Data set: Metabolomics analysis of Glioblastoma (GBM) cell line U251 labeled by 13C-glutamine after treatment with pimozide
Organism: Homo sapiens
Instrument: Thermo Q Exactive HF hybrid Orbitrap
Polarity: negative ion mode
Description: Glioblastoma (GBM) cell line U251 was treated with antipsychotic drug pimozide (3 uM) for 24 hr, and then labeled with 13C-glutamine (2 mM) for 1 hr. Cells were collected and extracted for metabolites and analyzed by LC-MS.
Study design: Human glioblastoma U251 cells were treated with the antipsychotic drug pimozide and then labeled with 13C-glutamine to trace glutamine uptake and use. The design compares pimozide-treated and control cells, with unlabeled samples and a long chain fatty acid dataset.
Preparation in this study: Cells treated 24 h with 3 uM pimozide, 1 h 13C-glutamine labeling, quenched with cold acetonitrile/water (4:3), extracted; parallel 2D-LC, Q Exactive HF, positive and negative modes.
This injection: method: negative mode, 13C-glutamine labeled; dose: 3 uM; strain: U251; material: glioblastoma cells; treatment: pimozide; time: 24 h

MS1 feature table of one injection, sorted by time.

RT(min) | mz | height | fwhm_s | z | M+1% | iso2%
6.19 | 119.017 | 4.8e5 | 6 | - | - | -
6.20 | 176.837 | 1.4e6 | 12 | - | - | -
6.20 | 173.843 | 5.1e5 | 11 | - | - | -
6.20 | 204.089 | 2.6e5 | 3 | - | - | -
6.20 | 134.018 | 4.6e5 | 7 | - | - | -
6.20 | 263.962 | 2.5e5 | 3 | - | - | -
6.20 | 134.047 | 1.8e5 | 2 | - | - | -
6.20 | 261.966 | 5.8e5 | 4 | - | - | -
6.20 | 267.016 | 3.4e5 | 3 | - | - | -
6.20 | 178.834 | 2.1e5 | 5 | - | - | -
6.20 | 243.000 | 1.9e5 | 3 | - | - | -
6.21 | 309.112 | 9.2e5 | 4 | - | - | -
6.21 | 167.837 | 4.9e5 | 8 | - | - | -
6.21 | 168.991 | 2.3e5 | 5 | - | - | -
6.21 | 169.834 | 6.7e5 | 18 | - | - | -
6.21 | 246.937 | 4.7e5 | 19 | - | - | -
6.21 | 247.094 | 3.1e5 | 4 | - | - | -
6.21 | 170.848 | 2.5e5 | 11 | - | - | -
6.21 | 175.840 | 4.8e5 | 11 | - | - | -
6.22 | 414.964 | 2.1e5 | 4 | - | - | -
6.23 | 173.057 | 3.2e5 | 7 | - | - | -
6.24 | 328.045 | 3.4e5 | 4 | - | - | -
6.26 | 144.030 | 1.3e6 | 8 | - | - | -
6.26 | 255.054 | 3.6e5 | 3 | - | - | -
6.26 | 239.044 | 3.0e5 | 6 | - | - | -
6.27 | 258.818 | 1.4e6 | 10 | - | - | -
6.27 | 203.067 | 1.4e6 | 7 | 1 | 10 | -
6.27 | 126.020 | 4.9e5 | 7 | - | - | -
6.27 | 157.077 | 3.0e5 | 3 | - | - | -
6.27 | 177.845 | 2.4e5 | 9 | - | - | -
6.27 | 260.815 | 4.6e5 | 11 | - | - | -
6.28 | 253.826 | 1.2e6 | 10 | - | - | -
6.28 | 219.845 | 9.4e5 | 21 | - | - | -
6.28 | 221.842 | 6.4e5 | 8 | - | - | -
6.28 | 358.145 | 2.9e5 | 2 | - | - | -
6.29 | 256.822 | 1.5e6 | 11 | - | - | -
6.29 | 261.812 | 8.7e5 | 12 | - | - | -
6.29 | 232.853 | 2.7e5 | 6 | - | - | -
6.30 | 168.078 | 2.3e5 | 2 | - | - | -
6.30 | 221.093 | 2.2e5 | 3 | - | - | -
6.30 | 579.027 | 1.9e5 | 2 | - | - | -
6.33 | 364.889 | 2.9e5 | 3 | - | - | -
6.33 | 320.932 | 4.3e5 | 6 | - | - | -
6.33 | 196.075 | 1.1e6 | 2 | - | - | -
6.33 | 146.082 | 7.5e5 | 2 | - | - | -
6.33 | 322.929 | 2.1e5 | 2 | - | - | -
6.33 | 265.119 | 1.8e5 | 1 | - | - | -
6.34 | 154.869 | 7.6e5 | 20 | - | - | -
6.34 | 302.994 | 2.6e5 | 5 | - | - | -
6.34 | 69.009 | 2.1e5 | 3 | - | - | -
6.34 | 168.833 | 1.8e5 | 1 | - | - | -
6.34 | 198.071 | 3.6e5 | 2 | - | - | -
6.34 | 187.109 | 2.9e5 | 4 | - | - | -
6.35 | 96.970 | 8.5e5 | 13 | - | - | -
6.35 | 197.999 | 4.8e5 | 6 | - | - | -
6.35 | 243.000 | 3.5e5 | 10 | - | - | -
6.35 | 193.026 | 2.8e5 | 5 | - | - | -
6.35 | 150.023 | 7.1e5 | 3 | - | - | -
6.35 | 245.077 | 5.1e5 | 4 | - | - | -
6.35 | 244.996 | 4.9e5 | 8 | - | - | -
6.35 | 223.020 | 2.4e5 | 12 | - | - | -
6.35 | 165.034 | 6.4e5 | 4 | - | - | -
6.35 | 356.994 | 3.5e5 | 9 | - | - | -
6.35 | 160.062 | 2.4e5 | 3 | - | - | -
6.35 | 122.061 | 2.4e5 | 2 | - | - | -
6.35 | 209.067 | 2.2e5 | 2 | - | - | -
6.35 | 167.019 | 6.2e5 | 5 | - | - | -
6.35 | 178.073 | 5.1e5 | 4 | - | - | -
6.35 | 267.016 | 5.0e5 | 5 | - | - | -
6.35 | 297.822 | 4.9e5 | 5 | - | - | -
6.35 | 299.819 | 3.9e5 | 5 | - | - | -
6.35 | 220.065 | 3.0e5 | 3 | - | - | -
6.35 | 431.169 | 1.9e5 | 3 | - | - | -
6.36 | 138.056 | 4.0e5 | 2 | - | - | -
6.36 | 166.051 | 7.1e5 | 2 | - | - | -
6.36 | 205.046 | 6.8e5 | 2 | - | - | -
6.36 | 378.974 | 6.1e5 | 8 | 1 | 30 | -
6.36 | 170.071 | 2.3e5 | 1 | - | - | -
6.36 | 335.796 | 6.1e5 | 6 | - | - | -
6.36 | 249.110 | 5.5e5 | 4 | - | - | -
6.36 | 156.866 | 4.8e5 | 20 | - | - | -
6.36 | 289.907 | 3.9e5 | 6 | - | - | -
6.36 | 151.874 | 3.7e5 | 18 | - | - | -
6.36 | 337.793 | 2.6e5 | 3 | - | - | -
6.36 | 306.959 | 2.2e5 | 1 | - | - | -
6.36 | 187.061 | 2.1e5 | 2 | - | - | -
6.36 | 324.914 | 2.1e5 | 2 | - | - | -
6.36 | 128.999 | 1.9e5 | 3 | - | - | -
6.37 | 362.933 | 1.2e6 | 4 | - | - | -
6.37 | 616.162 | 8.6e5 | 19 | - | - | -
6.37 | 414.964 | 5.2e5 | 4 | - | - | -
6.37 | 320.062 | 3.8e5 | 4 | - | - | -
6.37 | 276.913 | 3.5e5 | 2 | - | - | -
6.37 | 366.885 | 3.4e5 | 6 | - | - | -
6.37 | 364.930 | 3.4e5 | 4 | - | - | -
6.37 | 278.910 | 3.1e5 | 2 | - | - | -
6.37 | 344.994 | 3.0e5 | 3 | - | - | -
6.37 | 369.132 | 2.6e5 | 6 | - | - | -
6.37 | 330.961 | 2.0e5 | 2 | - | - | -
6.37 | 342.925 | 1.8e5 | 1 | - | - | -
6.37 | 416.920 | 1.8e5 | 3 | - | - | -
6.37 | 232.924 | 5.8e5 | 6 | - | - | -
6.37 | 333.799 | 5.6e5 | 6 | - | - | -
6.37 | 234.920 | 4.5e5 | 11 | - | - | -
6.37 | 320.977 | 4.5e5 | 5 | - | - | -
6.37 | 342.998 | 3.6e5 | 5 | - | - | -
6.37 | 216.036 | 6.6e5 | 5 | - | - | -
6.38 | 363.933 | 2.5e5 | 4 | - | - | -
6.38 | 377.086 | 1.9e5 | 2 | - | - | -
6.38 | 284.955 | 5.6e5 | 7 | - | - | -
6.38 | 266.127 | 2.4e5 | 3 | - | - | -
6.38 | 443.169 | 1.8e5 | 3 | - | - | -
6.38 | 227.985 | 7.2e5 | 8 | - | - | -
6.38 | 179.056 | 2.5e5 | 5 | - | - | -
6.38 | 416.961 | 2.1e5 | 2 | - | - | -
6.38 | 322.929 | 2.0e5 | 1 | - | - | -
6.38 | 305.963 | 2.8e5 | 8 | - | - | -
6.39 | 174.946 | 3.6e5 | 4 | - | - | -
6.39 | 151.063 | 2.4e5 | 2 | - | - | -
6.39 | 255.054 | 2.3e5 | 1 | - | - | -
6.39 | 380.944 | 1.9e5 | 2 | - | - | -
6.39 | 312.908 | 1.8e5 | 1 | - | - | -
6.39 | 162.023 | 1.7e6 | 7 | - | - | -
6.39 | 275.054 | 8.4e5 | 5 | - | - | -
6.39 | 287.911 | 5.1e5 | 5 | - | - | -
6.39 | 263.963 | 5.0e5 | 8 | - | - | -
6.39 | 70.946 | 4.5e5 | 6 | - | - | -
6.39 | 195.906 | 3.5e5 | 9 | - | - | -
6.39 | 277.051 | 2.9e5 | 4 | - | - | -
6.39 | 218.033 | 2.5e5 | 4 | 1 | 25 | -
6.39 | 330.919 | 2.2e5 | 3 | - | - | -
6.39 | 290.904 | 8.1e5 | 10 | - | - | -
6.39 | 146.046 | 2.7e5 | 5 | - | - | -
6.40 | 225.989 | 9.1e5 | 9 | - | - | -
6.40 | 354.998 | 6.0e5 | 9 | - | - | -
6.40 | 228.980 | 4.9e5 | 9 | - | - | -
6.40 | 277.020 | 2.0e5 | 1 | - | - | -
6.40 | 170.848 | 1.8e5 | 1 | - | - | -
6.40 | 611.145 | 6.4e5 | 27 | - | - | -
6.40 | 621.179 | 2.7e5 | 9 | - | - | -
6.40 | 134.047 | 2.2e5 | 5 | - | - | -
6.40 | 617.165 | 2.1e5 | 2 | - | - | -
6.40 | 505.988 | 2.9e5 | 10 | - | - | -
6.40 | 357.132 | 2.3e5 | 2 | - | - | -
6.41 | 136.863 | 5.0e5 | 24 | - | - | -
6.41 | 238.039 | 2.0e5 | 3 | - | - | -
6.41 | 316.082 | 7.8e5 | 2 | - | - | -
6.41 | 318.079 | 2.4e5 | 2 | - | - | -
6.41 | 121.030 | 2.3e5 | 6 | - | - | -
6.42 | 305.018 | 4.9e5 | 4 | - | - | -
6.42 | 132.868 | 1.2e6 | 25 | - | - | -
6.42 | 134.865 | 1.2e6 | 25 | - | - | -
6.42 | 168.991 | 3.4e5 | 8 | - | - | -
6.42 | 100.934 | 1.1e6 | 9 | - | - | -
6.42 | 213.880 | 4.0e5 | 16 | - | - | -
6.42 | 260.062 | 2.8e5 | 3 | - | - | -
6.42 | 195.033 | 2.1e5 | 2 | - | - | -
6.43 | 105.019 | 2.2e5 | 2 | - | - | -
6.43 | 88.988 | 2.0e5 | 3 | - | - | -
6.43 | 157.863 | 7.6e5 | 20 | - | - | -
6.43 | 161.045 | 2.8e5 | 10 | - | - | -
6.43 | 132.900 | 8.7e5 | 12 | - | - | -
6.43 | 209.834 | 3.6e5 | 2 | - | - | -
6.43 | 181.838 | 2.8e5 | 3 | - | - | -
6.43 | 231.931 | 2.4e5 | 3 | - | - | -
6.43 | 130.957 | 1.3e6 | 9 | - | - | -
6.43 | 125.873 | 4.1e5 | 5 | - | - | -
6.43 | 119.073 | 3.6e5 | 3 | - | - | -
6.43 | 99.926 | 2.7e5 | 9 | - | - | -
6.44 | 207.837 | 1.1e6 | 4 | - | - | -
6.44 | 205.840 | 1.0e6 | 4 | - | - | -
6.44 | 132.954 | 5.9e5 | 7 | - | - | -
6.44 | 171.832 | 3.9e5 | 9 | - | - | -
6.44 | 127.870 | 2.6e5 | 4 | - | - | -
6.44 | 221.852 | 2.1e5 | 2 | - | - | -
6.44 | 168.836 | 2.0e5 | 1 | - | - | -
6.44 | 72.993 | 1.9e5 | 2 | - | - | -
6.44 | 341.941 | 2.1e5 | 2 | - | - | -
6.44 | 380.972 | 2.8e5 | 7 | - | - | -
6.44 | 172.831 | 2.5e5 | 3 | - | - | -
6.44 | 234.801 | 2.4e5 | 2 | - | - | -
6.44 | 114.056 | 1.5e6 | 4 | 1 | 5 | -
6.44 | 115.921 | 6.0e5 | 9 | - | - | -
6.44 | 170.833 | 3.5e5 | 8 | - | - | -
6.44 | 204.033 | 2.8e5 | 3 | - | - | -
6.44 | 542.246 | 2.0e5 | 1 | - | - | -
6.44 | 138.890 | 1.8e5 | 4 | - | - | -
6.45 | 165.019 | 4.5e5 | 8 | - | - | -
6.45 | 158.046 | 4.0e5 | 7 | - | - | -
6.45 | 161.842 | 1.4e6 | 13 | - | - | -
6.45 | 137.892 | 6.6e5 | 11 | - | - | -
6.45 | 158.952 | 5.4e5 | 5 | - | - | -
6.45 | 264.959 | 3.4e5 | 8 | - | - | -
6.45 | 194.029 | 1.0e6 | 8 | - | - | -
6.45 | 133.052 | 6.0e5 | 9 | - | - | -
6.45 | 190.018 | 2.2e5 | 6 | - | - | -
6.45 | 213.927 | 2.1e5 | 7 | - | - | -
6.45 | 130.051 | 1.9e5 | 2 | - | - | -
6.45 | 132.923 | 2.8e5 | 9 | - | - | -
6.45 | 196.903 | 2.2e5 | 1 | - | - | -
